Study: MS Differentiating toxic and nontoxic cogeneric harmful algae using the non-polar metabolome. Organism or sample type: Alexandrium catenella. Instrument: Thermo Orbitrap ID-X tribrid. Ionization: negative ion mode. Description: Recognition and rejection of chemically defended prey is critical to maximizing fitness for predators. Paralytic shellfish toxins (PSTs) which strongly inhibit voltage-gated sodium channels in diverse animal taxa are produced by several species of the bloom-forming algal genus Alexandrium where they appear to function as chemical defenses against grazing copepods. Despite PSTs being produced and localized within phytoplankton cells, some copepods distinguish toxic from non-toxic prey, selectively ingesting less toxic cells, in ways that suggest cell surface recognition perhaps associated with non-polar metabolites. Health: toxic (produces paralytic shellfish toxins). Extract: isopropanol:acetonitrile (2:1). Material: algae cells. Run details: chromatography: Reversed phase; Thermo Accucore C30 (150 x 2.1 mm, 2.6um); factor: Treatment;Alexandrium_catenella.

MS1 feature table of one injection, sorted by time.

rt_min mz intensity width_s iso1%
2.77 1722.011 1.2e5 4 -
2.77 817.523 1.1e5 3 -
2.77 766.451 1.0e5 5 -
2.77 459.326 9.4e4 3 -
2.78 1531.926 4.7e5 3 114
2.78 857.506 1.7e5 5 -
2.78 202.993 1.6e5 4 -
2.78 509.277 1.6e5 4 -
2.78 858.509 1.5e5 3 -
2.78 273.187 1.5e5 4 -
2.78 676.479 1.2e5 3 -
2.78 955.539 8.0e4 5 -
2.79 866.470 1.8e5 6 72
2.79 991.520 1.7e5 4 -
2.79 824.313 1.4e5 3 -
2.80 623.453 4.3e5 4 51
2.80 858.574 2.7e5 7 63
2.80 839.459 2.4e5 4 40
2.80 671.428 2.0e5 4 -
2.80 1691.990 1.6e5 3 83
2.80 798.917 1.2e5 3 -
2.80 772.559 1.0e5 3 -
2.81 869.564 3.4e5 3 53
2.81 457.402 2.4e5 3 -
2.81 1069.537 2.1e5 4 -
2.81 698.410 1.8e5 7 -
2.81 673.407 1.6e5 6 -
2.81 847.522 1.6e5 3 74
2.81 683.474 1.6e5 6 -
2.81 1665.958 1.5e5 10 -
2.81 1000.674 1.5e5 3 88
2.81 1643.051 1.4e5 6 140
2.81 519.027 1.2e5 7 -
2.81 323.013 1.0e5 2 -
2.81 838.466 9.9e4 3 -
2.81 192.990 9.2e4 3 -
2.81 1466.973 8.7e4 3 -
2.81 662.463 8.2e4 4 -
2.82 913.584 1.8e5 2 -
2.82 1262.914 1.4e5 7 -
2.82 854.527 1.2e5 2 -
2.82 796.504 1.0e5 2 -
2.83 715.418 4.3e5 3 44
2.83 904.580 2.7e5 3 -
2.83 541.412 1.5e5 3 -
2.83 805.525 1.5e5 2 79
2.83 383.353 1.2e5 2 -
2.83 733.490 1.1e5 4 -
2.83 291.008 9.4e4 14 -
2.83 1771.036 4.3e5 3 -
2.83 744.527 2.7e5 2 -
2.83 645.422 1.6e5 3 -
2.83 1269.768 1.2e5 2 -
2.83 1693.998 9.0e4 3 -
2.84 801.480 3.7e5 4 57
2.84 763.479 2.8e5 8 57
2.84 1161.590 2.7e5 3 53
2.84 788.486 1.7e5 4 -
2.84 915.599 1.4e5 3 -
2.84 634.472 1.4e5 4 -
2.84 1821.115 1.2e5 2 -
2.85 994.540 4.2e5 6 69
2.85 690.371 1.6e5 4 -
2.86 958.547 2.8e5 3 37
2.86 929.463 2.2e5 6 -
2.86 1726.039 2.0e5 3 158
2.86 586.384 2.0e5 4 -
2.86 598.406 1.3e5 4 -
2.86 745.530 1.2e5 7 -
2.86 582.642 1.2e5 4 -
2.87 1581.962 4.2e5 3 119
2.87 762.517 3.5e5 5 63
2.87 957.544 2.2e5 3 -
2.87 594.550 2.2e5 3 -
2.87 443.248 1.8e5 5 -
2.87 1851.107 1.6e5 6 -
2.87 691.374 1.4e5 4 -
2.87 727.454 1.1e5 7 -
2.88 173.436 3.4e5 10 -
2.88 1272.867 2.5e5 4 127
2.88 1037.240 1.7e5 3 -
2.88 505.333 1.6e5 4 -
2.88 723.436 1.3e5 6 -
2.88 995.545 1.2e5 6 -
2.88 910.663 1.1e5 5 -
2.88 994.576 9.5e4 4 -
2.88 831.472 9.3e4 7 -
2.89 761.488 4.1e5 4 39
2.89 911.499 3.3e5 4 57
2.89 1117.542 2.5e5 6 79
2.89 1248.904 2.5e5 4 104
2.89 861.483 2.0e5 4 62
2.89 459.327 1.9e5 7 -
2.89 767.474 1.7e5 4 61
2.89 170.833 1.1e5 6 -
2.90 1015.564 2.8e5 4 58
2.90 655.388 2.8e5 5 34
2.90 732.527 2.1e5 3 -
2.90 739.479 1.8e5 4 48
2.90 663.448 1.2e5 4 -
